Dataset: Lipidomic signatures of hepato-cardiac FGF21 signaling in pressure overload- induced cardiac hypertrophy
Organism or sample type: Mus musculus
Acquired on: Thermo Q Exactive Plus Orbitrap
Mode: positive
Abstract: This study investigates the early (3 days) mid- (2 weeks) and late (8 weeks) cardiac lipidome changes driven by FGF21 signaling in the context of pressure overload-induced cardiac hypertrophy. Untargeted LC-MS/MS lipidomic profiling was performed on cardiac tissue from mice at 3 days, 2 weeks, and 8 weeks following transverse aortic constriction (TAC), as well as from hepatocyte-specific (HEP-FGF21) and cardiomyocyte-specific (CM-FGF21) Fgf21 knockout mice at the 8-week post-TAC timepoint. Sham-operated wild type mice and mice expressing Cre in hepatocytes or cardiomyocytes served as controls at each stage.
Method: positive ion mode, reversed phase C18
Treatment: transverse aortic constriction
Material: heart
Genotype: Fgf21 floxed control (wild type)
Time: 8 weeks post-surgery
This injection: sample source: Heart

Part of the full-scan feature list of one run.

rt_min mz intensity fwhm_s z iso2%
12.63 185.2014 6.0e5 218 - -
12.63 661.4936 4.4e5 9 - -
12.66 216.1497 6.2e5 287 - -
12.66 193.1531 4.6e5 20 - -
12.69 280.2383 4.6e5 20 - -
12.75 157.1700 6.4e5 222 - -
12.75 159.1130 5.2e5 24 - -
12.75 221.2014 5.0e5 20 - -
12.75 259.1653 3.6e5 13 - -
12.78 686.5728 8.9e5 9 - -
12.78 252.1820 5.9e5 63 - -
12.78 209.2014 4.4e5 37 - -
12.84 224.1869 5.5e5 136 - -
12.84 307.2492 5.2e5 162 - -
12.91 162.1121 7.0e5 114 - -
12.97 163.0868 4.9e5 58 - -
12.97 284.1969 4.5e5 13 - -
13.03 543.3835 6.9e5 28 - -
13.06 880.6217 8.3e5 111 - -
13.06 213.1235 6.1e5 211 - -
13.09 573.4411 7.0e5 35 - -
13.12 834.6015 8.1e5 26 - -
13.12 170.1371 5.9e5 13 - -
13.12 529.4147 5.8e5 9 - -
13.12 285.1809 5.3e5 15 - -
13.16 638.6092 1.1e6 51 - -
13.16 285.3345 9.3e5 78 - -
13.16 396.3323 8.0e5 71 - -
13.19 760.6937 6.6e5 7 - -
13.19 178.0865 5.5e5 113 - -
13.22 340.3938 1.1e6 35 - -
13.22 388.3939 7.8e5 13 - -
13.25 236.2122 6.2e5 57 - -
13.28 187.1232 5.9e5 172 - -
13.28 310.2125 5.9e5 26 - -
13.31 152.1265 6.5e5 37 - -
13.31 245.1942 6.1e5 56 - -
13.34 202.1803 6.1e5 95 - -
13.43 338.3417 7.0e5 22 - -
13.43 253.2103 6.8e5 251 - -
